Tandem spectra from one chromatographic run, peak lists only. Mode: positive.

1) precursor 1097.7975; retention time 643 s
- MAJOR: 103.0757 1097.8037
- MODERATE: 147.1015
- MINOR: 87.0450 89.0602 91.0586 95.0172 104.0796 133.0870 147.0485 181.0729 225.0461 227.0237 231.2403 299.0647 309.2810 440.9062 447.3524 636.4852 815.5585 993.5995

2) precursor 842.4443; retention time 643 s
- MAJOR: 103.0757
- MODERATE: 89.0602 147.1033
- MINOR: 87.0454 91.0578 95.0162 104.0801 117.0925 133.0692 133.0858 145.0695 147.0474 148.1053 167.0576 177.1141 181.0736 191.0754 195.0520 225.0429 227.0249 237.0818 285.0139 299.0670 319.1758 359.0349 360.0338 407.2319 447.3562 451.2586

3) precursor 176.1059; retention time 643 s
- MAJOR: 82.0531 134.0713 135.0791 176.1058
- MODERATE: 94.0530 95.0608 136.0861
- MINOR: 81.0453 83.0563 83.0609 93.0452 96.0559 96.0689 97.0765 107.0607 108.0563 108.0685 109.0398 109.0766 110.0715 111.0795 119.0604 120.0557 121.0760 122.0714 124.0867 136.0742 137.0822 137.0946 148.0866 149.0822 150.1023 153.0895 154.0968 160.0864 161.0820

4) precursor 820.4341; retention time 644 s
- MAJOR: 103.0757
- MODERATE: 89.0601 147.1013
- MINOR: 87.0453 91.0587 95.0163 104.0789 115.0769 117.0921 133.0858 145.0692 147.0470 165.0592 167.0575 177.1136 181.0728 225.0464 227.0231 275.1498 297.0490 297.1940 299.0631 309.2815 310.2856 319.1749 345.1981 359.0329 363.2006 419.0009 447.3552 495.2814 549.4255 639.7560

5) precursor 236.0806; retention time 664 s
- MAJOR: 155.0700 163.0275 213.9222 236.0802
- MODERATE: 84.9601 111.0442 159.0689 169.9343 172.9796 181.0404 183.9116 201.9227 203.9374 214.0852 219.9330 231.9330
- MINOR: 83.0501 111.0815 113.9646 119.0025 145.0180 149.9625 155.9766 156.0753 172.0572 173.0831 177.0574 181.0646 185.9291 192.0928 193.0986 208.9288 214.0680 214.9250 228.9107 229.0770

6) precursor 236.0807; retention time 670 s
- MAJOR: 213.9223 236.0803
- MODERATE: 155.0702 163.0297 169.9324 183.9120 201.9223 203.9381 219.9330 231.9327
- MINOR: 84.9602 89.0607 101.0607 111.0446 113.9648 129.0555 131.9755 155.9761 156.0762 172.0593 172.9795 173.0829 181.0404 181.0642 184.9136 185.9301 186.9369 193.0996 195.9148 202.9278 204.9446 213.8920 214.0851 214.9269 217.1082 226.8953

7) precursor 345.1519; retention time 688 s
- MAJOR: 345.1514
- MODERATE: 155.0718 173.0828 322.8685
- MINOR: 84.9611 111.0452

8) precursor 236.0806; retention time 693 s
- MAJOR: 213.9224
- MODERATE: 155.0722 169.9326 183.9119 201.9224 203.9380 231.9328 236.0805
- MINOR: 84.9610 89.0606 90.9779 101.0606 111.0455 112.0493 113.9649 129.0559 163.0298 173.0831 184.9140 185.9305 193.0995 202.9241 214.0883 214.9043 214.9264 217.1099 219.9335 229.0781 232.9120 232.9350

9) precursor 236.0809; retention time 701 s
- MAJOR: 213.9225
- MODERATE: 169.9329 183.9121 201.9227 203.9383 231.9331
- MINOR: 84.9606 90.9778 101.0610 111.0455 113.9648 155.0702 156.0755 163.0284 173.0831 185.9303 186.9381 193.0997 195.9139 202.9246 213.8940 214.0888 214.9268 217.1100 219.9332 236.0845

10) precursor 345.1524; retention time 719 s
- MAJOR: 345.1518
- MODERATE: 155.0721 173.0833 322.8665
- MINOR: 158.1584 294.8726 319.7697

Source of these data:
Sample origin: Homo sapiens
Mass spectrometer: Q Exactive
Preparation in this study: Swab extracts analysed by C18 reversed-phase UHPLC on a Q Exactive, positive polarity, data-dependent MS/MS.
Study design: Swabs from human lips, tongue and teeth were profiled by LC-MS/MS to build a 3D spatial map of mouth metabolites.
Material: mouth swab
Method: C18 RP-UHPLC, Q Exactive, positive mode
Dataset: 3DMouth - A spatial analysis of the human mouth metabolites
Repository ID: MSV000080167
